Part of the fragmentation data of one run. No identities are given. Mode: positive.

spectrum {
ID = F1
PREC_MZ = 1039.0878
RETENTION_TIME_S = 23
100.0774   10
101.0594   19
118.0868   100
119.0928   19
175.0060   12
717.6923   6
922.0286   8
922.9954   5
}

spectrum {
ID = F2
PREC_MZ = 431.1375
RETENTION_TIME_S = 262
113.9914   14
131.0015   29
135.1215   15
149.0148   25
151.1126   15
175.1316   14
179.1450   16
180.1388   13
189.0221   100
207.0329   65
208.0385   13
225.0437   49
226.0483   16
235.9971   13
248.0601   15
250.1591   21
277.1865   13
281.0700   50
283.0686   23
299.0781   21
346.1400   13
380.0894   16
}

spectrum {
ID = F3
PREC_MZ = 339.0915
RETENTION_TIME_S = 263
76.9831   10
104.0661   18
118.9814   12
123.8858   11
133.1141   11
135.0615   14
147.0052   13
147.9860   19
160.9912   13
163.0077   12
165.0198   13
165.9930   25
167.0022   12
176.1142   11
189.0228   100
190.0058   13
190.0249   13
207.0335   82
210.1053   14
215.0263   11
225.0476   50
226.0475   11
}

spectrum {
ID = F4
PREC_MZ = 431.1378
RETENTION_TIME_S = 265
99.0582   12
109.1164   11
131.0022   21
150.0125   10
159.0031   9
163.0110   11
165.9940   10
173.0490   12
176.1167   10
182.1533   10
188.0313   10
189.0235   49
207.0331   100
208.0352   14
225.0440   60
226.0470   16
261.0656   12
281.0691   37
282.0713   33
285.0551   11
297.0529   12
299.0775   15
}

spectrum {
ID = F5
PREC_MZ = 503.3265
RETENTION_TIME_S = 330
120.0657   12
191.0729   14
242.1344   12
242.1592   13
244.1709   100
245.1702   45
258.9050   12
260.1655   76
261.1663   17
262.9927   11
270.0999   12
270.1522   12
270.9434   13
290.1147   11
305.9088   17
325.9468   11
332.9717   12
352.8732   10
365.0108   13
410.1689   13
412.0915   12
413.1939   12
}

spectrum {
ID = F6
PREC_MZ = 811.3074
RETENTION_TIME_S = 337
111.0812   10
118.0874   14
119.8916   12
137.0833   12
172.0749   10
184.0334   11
400.1147   12
409.1573   20
410.1652   11
411.7530   11
423.1082   11
425.1348   100
426.1362   74
426.2625   11
427.1451   14
428.1442   18
429.1566   12
492.8932   11
609.0148   12
615.3643   10
620.0776   10
678.7797   11
}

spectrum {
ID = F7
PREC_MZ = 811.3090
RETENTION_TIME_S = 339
425.1369   100
426.1405   20
427.1440   12
}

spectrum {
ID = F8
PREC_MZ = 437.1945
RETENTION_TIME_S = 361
106.9800   8
133.0980   9
162.0481   9
167.0432   8
184.0713   9
184.9867   9
187.1559   11
193.9969   8
234.9234   8
242.1194   8
252.8828   8
268.9646   9
271.1860   9
276.9912   10
282.9047   9
387.2066   9
403.2424   8
407.1959   8
409.1517   8
419.3796   8
427.0964   7
437.1938   100
}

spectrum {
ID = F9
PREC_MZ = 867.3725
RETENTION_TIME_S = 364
437.1931   14
438.1982   5
453.1682   100
454.1707   24
455.1682   11
}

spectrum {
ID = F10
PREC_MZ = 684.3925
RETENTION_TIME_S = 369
122.0715   9
174.0704   14
195.0351   13
199.0939   11
200.9663   12
218.8617   12
219.2471   11
241.0780   10
270.1861   100
270.2277   15
270.8489   11
271.1878   19
274.1302   9
417.2125   13
437.1936   23
438.2036   18
439.2035   13
453.1547   13
455.1742   11
491.0021   12
501.9777   15
681.2474   14
}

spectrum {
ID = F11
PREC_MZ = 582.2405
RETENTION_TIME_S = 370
101.0625   8
120.0898   6
129.8750   7
147.0039   13
213.0254   7
251.0558   7
293.9980   7
307.0891   7
327.1830   7
359.2352   6
374.8754   8
378.8694   9
389.2432   8
413.2227   9
436.1974   6
437.0251   10
437.1944   100
437.2620   8
438.1974   28
438.2797   6
488.0685   6
535.3135   7
}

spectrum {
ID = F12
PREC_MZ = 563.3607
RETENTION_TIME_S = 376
135.0359   13
270.1392   15
272.1968   17
273.1994   15
288.1982   12
288.2623   13
292.1650   35
293.1659   13
294.1825   100
294.2247   12
295.1789   23
312.1921   17
330.9798   11
336.9264   12
346.8685   14
358.2123   17
362.9593   11
372.0017   11
411.1319   12
427.1945   11
435.1898   12
561.3514   13
}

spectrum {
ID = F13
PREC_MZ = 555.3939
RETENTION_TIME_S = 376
120.9495   13
175.0551   12
176.0691   11
250.9989   10
256.2603   9
263.1250   11
270.1846   39
271.0221   10
271.1920   19
272.2010   85
272.2638   13
273.2037   14
283.0849   9
284.2023   100
284.3037   10
285.2047   32
288.1946   37
357.2182   9
403.1701   11
415.0832   10
495.2481   10
539.4155   9
}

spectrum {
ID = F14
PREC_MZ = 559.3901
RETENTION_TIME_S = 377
120.0832   10
195.1420   10
212.9036   9
246.8936   9
270.1861   35
271.1868   18
272.2037   100
273.2020   28
283.2658   10
285.2064   21
288.1980   88
289.1983   20
289.2388   9
292.1700   19
294.1771   9
326.9996   10
355.8598   8
357.1988   8
357.9778   9
359.9966   8
381.0276   9
438.1977   9
}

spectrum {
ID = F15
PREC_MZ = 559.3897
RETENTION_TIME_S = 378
85.0666   11
132.9834   7
224.0175   7
252.0647   8
252.9113   7
270.1891   17
270.9438   7
271.1921   13
272.2018   100
272.2354   7
273.2083   12
285.2009   9
288.1983   81
289.1980   24
290.2071   9
293.0546   8
294.1877   9
298.7548   7
303.9100   7
311.1853   7
318.8660   7
352.8289   8
}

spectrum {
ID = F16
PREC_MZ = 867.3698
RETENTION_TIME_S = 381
152.9972   8
162.0503   9
227.1099   8
311.2641   9
335.2231   9
391.9689   8
392.2303   9
437.1923   21
449.4153   8
451.1621   7
452.2763   26
453.1679   100
453.3403   7
454.1178   7
454.1720   29
455.1688   16
457.2409   8
521.1376   7
606.5634   7
613.8751   11
688.9464   7
709.9483   7
}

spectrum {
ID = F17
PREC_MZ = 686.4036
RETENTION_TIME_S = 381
98.1342   15
128.0530   14
138.9045   12
149.0642   12
184.0762   17
202.1087   12
229.1215   12
270.1840   100
271.1851   14
272.1617   14
272.2002   61
273.2046   44
274.2047   25
284.0419   12
320.0519   12
365.0789   15
392.3074   13
437.1934   26
438.1914   17
448.0384   12
479.7592   12
678.8459   13
}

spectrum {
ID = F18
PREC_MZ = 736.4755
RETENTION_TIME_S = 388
158.0372   12
184.0767   17
191.0457   11
218.8588   9
320.2370   10
322.2808   9
323.2220   12
325.0830   10
331.1068   9
381.9791   9
420.0964   9
437.0543   9
437.1936   100
438.2010   11
438.2645   9
478.2333   10
496.4350   12
516.2902   9
516.8730   10
593.5493   10
671.0804   9
700.9430   10
}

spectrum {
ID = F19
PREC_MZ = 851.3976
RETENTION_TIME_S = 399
164.9354   10
176.0692   13
177.1100   14
184.0739   11
185.0812   11
303.1133   11
366.1743   10
367.9909   13
385.2492   11
437.1908   100
438.1984   34
439.2043   20
464.1023   13
524.3062   13
558.3275   12
644.0651   15
662.6149   15
663.7103   12
680.1840   12
738.7795   11
760.9827   11
839.8102   16
}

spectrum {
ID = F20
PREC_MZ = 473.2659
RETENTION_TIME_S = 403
120.9702   5
127.0406   4
129.1351   4
164.0121   7
176.9962   4
201.1210   4
222.2297   5
261.7852   4
313.2747   19
314.2800   5
415.2228   8
416.2248   4
432.8209   4
433.2319   100
434.2365   14
449.2009   6
}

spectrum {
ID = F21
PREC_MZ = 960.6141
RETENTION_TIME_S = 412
107.9690   5
115.0783   7
125.0455   9
194.9530   6
198.0544   6
198.9730   5
303.9373   5
321.0381   5
339.2909   36
340.2917   11
419.2610   8
460.3325   6
462.3010   14
463.2998   6
476.7036   5
480.3061   100
481.2237   6
481.3088   24
482.3109   15
524.2612   9
666.8788   5
696.4861   6
}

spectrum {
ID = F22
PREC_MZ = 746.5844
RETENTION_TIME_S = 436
82.9460   12
129.0880   11
165.0455   11
173.1303   12
184.0734   100
205.0848   11
226.9490   11
243.2437   12
265.2710   11
282.0130   11
292.1233   10
311.3147   14
323.2973   11
340.9013   11
346.9915   11
384.0257   10
401.8389   11
463.1742   11
605.5504   38
606.5581   25
634.6097   13
637.2234   12
}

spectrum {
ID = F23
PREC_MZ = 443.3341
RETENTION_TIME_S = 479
120.0810   11
143.0682   11
149.0110   10
158.1070   15
159.0131   11
163.0567   12
164.0150   12
184.0738   10
184.9811   13
190.0056   12
196.8673   16
224.0679   13
297.2823   15
300.8747   12
320.1526   15
332.1200   15
367.1600   11
368.2425   12
371.2890   10
424.3193   10
441.5159   11
443.3355   100
}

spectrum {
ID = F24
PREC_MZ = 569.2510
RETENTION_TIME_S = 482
80.0513   12
113.1186   11
120.0788   12
133.0681   10
162.0531   15
163.1024   12
179.9973   14
180.0800   12
184.0712   15
251.1502   10
327.1469   16
337.2096   12
341.3009   11
361.0156   12
377.2602   14
421.3356   12
436.1735   12
451.1794   13
468.8120   14
529.3845   11
554.2720   12
569.2529   100
}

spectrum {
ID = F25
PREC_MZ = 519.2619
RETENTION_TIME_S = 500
105.0703   16
120.0811   13
133.0636   10
151.0784   10
174.0704   11
187.0716   16
191.1253   9
251.0527   10
270.3094   10
272.1591   10
291.0775   11
307.1060   14
313.1223   12
313.1520   12
313.2083   10
327.1758   11
339.9616   12
343.2170   16
363.1755   12
373.2261   10
443.8710   10
519.2644   100
}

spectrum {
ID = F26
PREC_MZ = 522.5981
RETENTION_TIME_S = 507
67.0072   16
98.9844   14
168.0416   15
176.9303   13
177.1101   13
184.0740   14
197.1354   13
211.0341   13
258.9886   12
311.1994   12
318.0856   13
328.3455   14
333.2371   15
348.3552   11
352.3811   19
353.3146   12
383.3551   26
407.3243   13
519.3887   13
520.2653   11
520.4630   13
522.5992   100
}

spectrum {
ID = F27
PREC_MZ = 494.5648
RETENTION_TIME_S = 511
80.9483   13
101.0204   10
133.0840   14
137.0576   11
138.1302   12
140.0660   24
142.9492   9
151.0928   10
163.0032   13
164.0811   10
243.0787   9
251.0510   12
264.2642   11
270.2697   11
307.1094   10
352.2796   12
362.7280   10
363.1740   13
409.1227   10
421.2452   10
477.8412   11
494.5640   100
}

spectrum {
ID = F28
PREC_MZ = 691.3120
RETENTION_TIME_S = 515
137.1323   4
160.1281   3
161.1056   4
164.0801   5
164.8410   4
184.0767   8
185.0758   4
217.0715   4
219.0381   4
239.2359   4
322.3504   4
333.2408   6
415.3347   4
443.3476   4
473.4157   4
548.4813   4
551.5211   5
553.2513   6
554.2515   4
595.4344   4
689.6732   4
691.3146   100
}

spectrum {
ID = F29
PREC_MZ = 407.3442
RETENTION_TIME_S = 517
82.0719   6
105.8930   5
124.9991   11
158.0171   5
169.0247   5
182.0821   13
183.8528   5
184.0735   34
184.1171   4
185.0734   4
195.0933   8
245.1507   4
264.2715   21
264.3067   5
265.2736   8
284.1129   4
340.8421   5
368.3915   5
369.3918   4
373.2722   5
376.9411   5
407.3421   100
}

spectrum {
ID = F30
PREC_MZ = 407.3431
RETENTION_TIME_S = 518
47.9016   6
86.0983   8
101.0626   6
124.9995   6
143.0137   6
177.0255   6
182.0818   14
184.0739   41
184.1022   6
185.0787   7
186.0860   6
204.9196   8
209.1106   6
215.1838   7
248.9658   6
260.9954   7
264.2682   26
266.2787   6
337.0290   7
359.3748   6
389.2042   6
407.3416   100
}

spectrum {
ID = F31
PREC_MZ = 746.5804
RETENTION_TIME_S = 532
83.0854   5
86.0946   5
109.0999   8
113.0975   5
126.0502   5
131.1354   4
170.1976   5
184.0751   100
185.0764   9
267.2693   5
292.6772   7
313.2719   5
360.1339   7
364.3549   6
368.2965   5
442.8835   5
482.3285   5
577.5350   5
605.5527   41
606.5572   20
607.5496   9
633.5779   5
}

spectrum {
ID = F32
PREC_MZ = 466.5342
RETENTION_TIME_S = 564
162.0481   15
173.1327   8
184.0739   8
184.9893   9
213.0051   11
218.0449   9
220.7714   8
225.0361   12
233.9524   7
237.2293   10
242.2801   10
252.2762   11
254.0568   8
270.3114   10
299.1224   10
323.1646   8
337.1748   9
345.0903   7
388.2202   15
447.3537   8
464.4107   8
466.5321   100
}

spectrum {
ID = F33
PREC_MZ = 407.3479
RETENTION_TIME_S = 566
93.0716   10
123.1148   9
124.9995   11
126.1059   11
173.0072   8
177.1604   9
179.1210   9
184.0747   100
195.1243   11
263.2543   9
264.2682   61
264.3003   12
265.2696   24
268.3032   9
268.9711   11
307.1239   9
333.2080   11
349.1384   8
360.3211   8
368.3853   8
390.2086   8
390.3068   10
}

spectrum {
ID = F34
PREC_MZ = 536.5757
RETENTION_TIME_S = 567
63.8874   5
86.0945   5
119.0875   7
183.2036   5
184.0737   7
240.2729   5
247.0027   5
282.2749   9
282.3028   6
284.2963   6
311.2936   5
323.1823   5
326.7441   5
382.4099   5
416.3761   5
457.3477   5
494.5272   6
497.4668   5
498.3229   5
522.3051   6
534.5604   5
536.5759   100
}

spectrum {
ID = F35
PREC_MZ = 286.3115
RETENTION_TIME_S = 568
97.0661   18
99.9048   12
104.0519   12
118.0616   12
123.0927   12
124.0938   14
131.0693   13
146.0594   29
147.0424   12
147.0656   20
148.0731   11
172.0880   11
175.0637   100
176.0672   20
179.9866   11
186.0536   34
188.0737   18
189.0772   20
200.1048   10
219.0823   10
270.9405   10
286.3155   22
}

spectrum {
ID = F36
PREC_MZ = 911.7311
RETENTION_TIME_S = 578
138.1003   13
189.1111   13
249.1637   14
283.9988   30
305.9821   16
306.9765   14
311.2665   14
330.0447   16
567.3929   12
575.5051   67
576.5041   25
579.5324   18
629.4697   20
741.5643   13
771.6873   12
819.6399   12
823.6534   15
843.0121   13
850.4218   17
908.6929   18
909.7213   64
911.7318   100
}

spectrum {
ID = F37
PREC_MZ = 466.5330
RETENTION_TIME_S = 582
85.0994   8
101.0583   11
135.1143   9
167.1122   8
171.0488   8
179.0036   10
184.0762   8
191.1744   8
208.0066   9
227.2538   9
242.2723   8
260.1313   10
311.0794   10
326.3127   10
377.2940   8
378.2924   8
405.2824   10
442.7860   9
445.4084   8
452.4927   10
464.3456   10
466.5328   100
}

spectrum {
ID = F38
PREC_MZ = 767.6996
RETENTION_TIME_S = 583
97.0992   13
109.1040   6
155.1846   8
164.0065   6
184.0734   13
185.0854   7
221.1404   8
223.0333   7
258.2048   6
260.1647   100
261.1686   30
262.2065   6
263.1731   8
360.3354   7
413.2582   7
446.3990   7
474.9471   7
509.5518   10
605.5456   8
623.5073   7
623.5255   8
624.5107   11
}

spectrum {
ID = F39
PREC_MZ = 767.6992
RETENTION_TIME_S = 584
101.0716   7
102.0781   6
120.9669   5
156.1409   6
164.0086   6
176.9908   6
184.0733   16
185.0792   7
220.1544   6
234.7434   7
246.9777   8
249.2540   5
254.0503   6
258.1490   14
260.1648   100
261.1666   14
508.5450   8
508.9085   7
605.7321   5
623.5124   6
709.5082   7
711.5327   9
}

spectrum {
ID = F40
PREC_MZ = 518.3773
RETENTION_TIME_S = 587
127.0879   19
137.0602   18
164.9432   24
184.8933   20
244.0068   19
249.0657   36
268.3065   18
305.1334   28
323.1541   20
361.1935   100
362.1991   68
363.1946   22
408.1512   18
409.2724   19
417.1762   18
417.2516   30
418.2615   43
436.3440   27
473.3266   33
473.3857   22
474.3420   18
495.5054   18
}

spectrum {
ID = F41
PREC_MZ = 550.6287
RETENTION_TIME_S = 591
89.0634   15
109.1003   12
159.0255   11
161.1306   12
190.0247   12
207.0532   10
256.2634   16
264.2671   12
277.2853   12
282.3069   11
298.3559   11
318.9081   14
408.1866   16
410.1086   10
414.2087   11
507.5640   11
508.5428   54
509.5558   27
521.9415   11
530.9081   10
547.5203   10
550.6321   100
}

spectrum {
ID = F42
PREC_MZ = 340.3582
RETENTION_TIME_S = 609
88.0765   31
124.9944   6
130.1239   11
136.0867   11
175.0619   9
185.0863   10
186.1943   7
203.0909   11
209.1093   10
214.1409   7
216.1352   7
235.1030   8
237.1098   7
255.2876   10
258.0998   7
279.0526   7
280.1528   7
296.1474   11
298.3183   7
302.0448   6
338.1572   8
340.3568   100
}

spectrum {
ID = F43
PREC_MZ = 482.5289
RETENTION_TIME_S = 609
78.8853   10
105.0682   11
121.0895   11
135.1214   11
179.0065   11
184.0738   11
184.8928   17
193.1228   11
213.0137   12
226.2529   19
232.9834   10
242.2862   15
248.0599   10
254.2827   45
256.2650   10
282.3132   10
294.1716   10
441.2995   10
464.1835   11
464.5175   19
480.5493   100
482.5283   90
}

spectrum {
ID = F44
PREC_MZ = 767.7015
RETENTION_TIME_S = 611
47.0291   5
87.9788   5
102.0782   4
115.1339   7
151.0099   6
164.0102   5
169.0376   5
184.0743   13
258.1446   7
260.1652   100
261.1665   14
407.3441   4
461.2675   4
508.5571   5
576.9443   4
625.5202   7
627.5472   5
645.5594   5
725.5140   5
726.5194   5
728.5175   5
764.5954   5
}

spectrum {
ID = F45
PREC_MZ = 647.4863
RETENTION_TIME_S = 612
93.0697   13
108.0270   13
124.0827   14
149.0912   13
162.0481   13
205.0703   13
252.2699   12
252.8765   17
264.2700   27
265.2771   13
327.8162   14
333.2080   13
335.2294   17
341.1946   13
343.7771   14
366.2277   17
391.2437   18
523.6058   14
557.1213   14
601.5234   13
645.4708   19
647.4850   100
}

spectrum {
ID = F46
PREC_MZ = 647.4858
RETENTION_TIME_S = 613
99.0818   8
138.1045   8
175.1444   8
184.0751   15
217.1971   7
234.0190   8
236.9871   8
244.8640   8
264.2691   12
282.2809   8
296.2274   8
307.9670   8
313.2781   7
331.1025   8
335.2234   15
389.2308   8
391.2443   9
490.3364   8
614.5996   8
644.7707   8
645.4796   13
647.4839   100
}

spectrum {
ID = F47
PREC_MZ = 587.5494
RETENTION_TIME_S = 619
87.9751   15
95.0866   12
158.0223   12
166.0839   15
184.0741   12
186.9902   12
189.1083   13
227.1291   12
239.0056   12
242.0732   13
254.1301   14
264.0744   15
286.1843   14
287.1401   13
315.0054   16
381.2920   17
441.2912   13
538.5905   13
545.3611   12
546.3624   16
585.7927   12
587.5487   100
}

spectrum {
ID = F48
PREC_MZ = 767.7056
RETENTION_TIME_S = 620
101.0746   9
111.1170   8
133.8744   8
155.1047   10
164.0128   10
178.0586   8
184.0733   17
223.9464   9
231.1578   8
246.1167   11
258.1524   11
260.1161   9
260.1649   100
261.1706   34
261.1998   8
261.2297   11
368.7316   8
413.7082   11
422.0995   8
444.8730   8
510.6106   9
641.3497   8
}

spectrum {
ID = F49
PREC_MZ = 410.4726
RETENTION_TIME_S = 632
86.0927   16
124.9988   9
139.0945   14
153.0712   12
162.0505   8
176.0691   9
184.0726   21
184.8864   9
187.2264   11
190.0302   10
205.9849   12
214.2659   8
264.2645   22
308.1696   11
310.3544   8
332.2866   11
350.2048   10
387.1788   9
395.3415   8
407.6689   9
408.2310   13
410.4700   100
}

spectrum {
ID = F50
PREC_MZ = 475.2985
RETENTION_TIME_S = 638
95.0867   40
134.0195   73
163.0774   50
167.1437   44
176.0775   39
184.8924   38
216.9343   36
219.0857   39
307.1068   41
332.1354   37
332.9220   50
338.8091   38
343.0152   42
363.1747   84
365.1713   36
369.2627   35
370.3254   40
466.5282   100
467.5336   55
472.4872   37
473.3455   56
473.4830   39
}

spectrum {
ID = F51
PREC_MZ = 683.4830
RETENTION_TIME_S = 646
131.0695   20
176.0588   17
176.1192   13
226.9508   12
284.2976   14
287.9525   17
295.1447   14
366.8522   15
370.2754   13
376.2473   13
391.0852   15
395.3107   14
508.8693   15
518.4020   15
538.5306   15
558.4834   16
615.4963   100
616.4991   25
616.9345   14
617.4997   13
627.5408   15
671.4209   17
}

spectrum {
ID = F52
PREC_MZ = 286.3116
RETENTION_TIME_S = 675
70.9980   13
92.0639   12
101.0707   14
102.0503   10
128.0535   14
132.0683   10
146.0598   24
147.0709   38
158.0599   10
166.0959   11
174.0549   12
175.0640   100
176.0674   11
176.1197   10
186.0544   19
187.0592   14
187.1399   12
188.0709   50
191.1147   13
197.1050   12
202.0898   12
213.1477   10
}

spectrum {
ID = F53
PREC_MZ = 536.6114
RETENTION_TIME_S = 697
121.0657   12
163.0111   13
197.0157   13
198.2229   13
254.2833   33
262.2529   14
274.0551   15
282.2792   55
282.3178   28
299.0783   19
299.3052   12
300.0642   13
300.3120   14
301.0549   14
301.2791   14
302.3254   12
310.3098   16
378.0001   13
477.2435   12
481.5174   12
534.5754   12
536.6125   100
}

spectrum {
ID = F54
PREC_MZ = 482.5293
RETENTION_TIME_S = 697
87.9769   7
97.1053   18
174.0154   7
191.0430   7
196.2099   7
226.2525   8
228.2342   15
247.1718   7
254.2861   23
256.2632   25
257.2641   6
258.2841   8
279.0396   7
284.3008   9
313.3316   7
351.6762   7
464.5223   18
475.3946   7
480.5130   100
480.5468   78
480.6534   7
482.5266   32
}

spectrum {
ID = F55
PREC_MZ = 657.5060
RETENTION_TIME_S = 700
78.9560   14
121.1027   14
158.9656   27
168.0390   15
181.0898   17
185.9829   16
200.9522   14
216.9220   23
283.2592   14
298.0165   15
311.2975   14
344.9390   15
375.1064   14
386.1199   15
414.8569   16
426.2956   15
556.1599   14
616.0405   14
640.6848   20
642.5780   18
655.4877   36
657.5118   100
}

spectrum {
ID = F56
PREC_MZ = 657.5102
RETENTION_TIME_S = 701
90.9783   12
121.0682   11
162.0564   12
167.1159   12
169.1599   13
188.9914   11
204.9830   13
257.1057   12
298.9210   11
311.9937   11
320.8583   11
329.9662   11
330.3202   12
350.9437   11
369.0918   11
375.9787   11
522.5533   11
547.0073   11
601.4789   12
602.5195   11
655.4742   14
657.5118   100
}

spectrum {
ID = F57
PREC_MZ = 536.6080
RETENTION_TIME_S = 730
105.0090   13
123.0506   18
129.0673   13
129.9745   14
165.0680   15
176.0664   22
177.9760   14
184.8844   22
190.0219   13
247.1245   14
252.2712   16
264.9790   13
281.2961   15
282.2784   48
282.3100   19
284.3409   17
299.3148   13
354.3797   15
493.5582   14
521.6055   16
534.5334   14
536.6074   100
}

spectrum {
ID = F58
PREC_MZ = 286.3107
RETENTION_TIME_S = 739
104.0477   6
133.1758   7
134.0604   6
139.0897   7
144.0812   7
145.0866   6
146.0587   10
147.0678   18
147.9983   6
148.0697   6
160.0851   6
174.0517   11
174.0806   6
175.0625   100
186.0543   23
188.0708   13
189.0776   10
200.1045   12
202.0852   15
212.1150   6
214.1086   7
229.1005   6
}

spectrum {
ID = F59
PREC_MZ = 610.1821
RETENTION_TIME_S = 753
147.0861   9
149.0466   9
150.0470   10
221.0859   25
225.0432   12
239.0943   33
239.1334   9
266.9957   12
281.0521   16
282.0472   7
283.0304   10
285.0072   24
286.0102   11
299.0596   35
300.0645   15
355.0692   100
356.0673   27
400.9813   8
402.9801   9
415.0349   8
418.9878   8
489.0479   15
}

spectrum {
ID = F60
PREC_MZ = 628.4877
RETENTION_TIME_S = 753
159.9639   11
162.0536   12
176.0606   10
190.0241   10
216.9183   9
232.9157   12
250.8815   9
252.8785   13
257.9934   9
265.0461   10
295.1259   10
326.2043   9
353.2269   9
423.9206   9
443.9486   9
454.5066   12
560.4995   100
561.5044   94
562.5020   13
563.5065   10
568.6590   11
625.6613   9
}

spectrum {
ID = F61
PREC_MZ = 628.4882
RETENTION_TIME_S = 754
95.0921   13
115.0782   9
135.0034   10
167.0352   11
177.0674   10
206.8958   14
213.9748   9
218.9819   11
244.9386   10
247.0837   12
297.9713   12
314.2781   9
314.3239   10
367.3615   10
374.0284   9
446.2689   12
456.0602   10
464.5408   11
560.5031   100
561.4999   49
562.4985   17
566.2408   9
}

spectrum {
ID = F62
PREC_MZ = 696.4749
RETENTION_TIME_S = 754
90.9796   9
101.0723   9
120.9865   8
158.9618   10
164.0047   10
176.0663   11
218.9201   11
226.9543   11
233.0238   9
311.2937   17
312.3148   9
316.2829   8
323.2534   8
383.3314   8
427.1160   8
535.5807   8
559.1489   9
560.5013   100
561.5007   49
630.5103   9
631.4890   8
694.6308   12
}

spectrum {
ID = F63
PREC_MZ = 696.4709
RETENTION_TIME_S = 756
87.0449   8
110.1046   9
140.0405   8
158.9628   15
162.1032   8
169.7899   10
233.0191   8
259.0547   8
273.1789   8
279.2311   8
288.9606   11
290.9746   9
311.2935   8
326.0393   10
339.3342   8
367.3341   8
429.3448   9
440.1457   9
445.0469   8
560.4998   100
561.5000   50
694.4575   8
}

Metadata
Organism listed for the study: Homo sapiens
MS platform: maXis
Preparation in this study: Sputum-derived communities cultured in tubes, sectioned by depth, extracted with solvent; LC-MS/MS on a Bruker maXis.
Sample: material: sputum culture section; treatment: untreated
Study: 3D WinCF Tubes
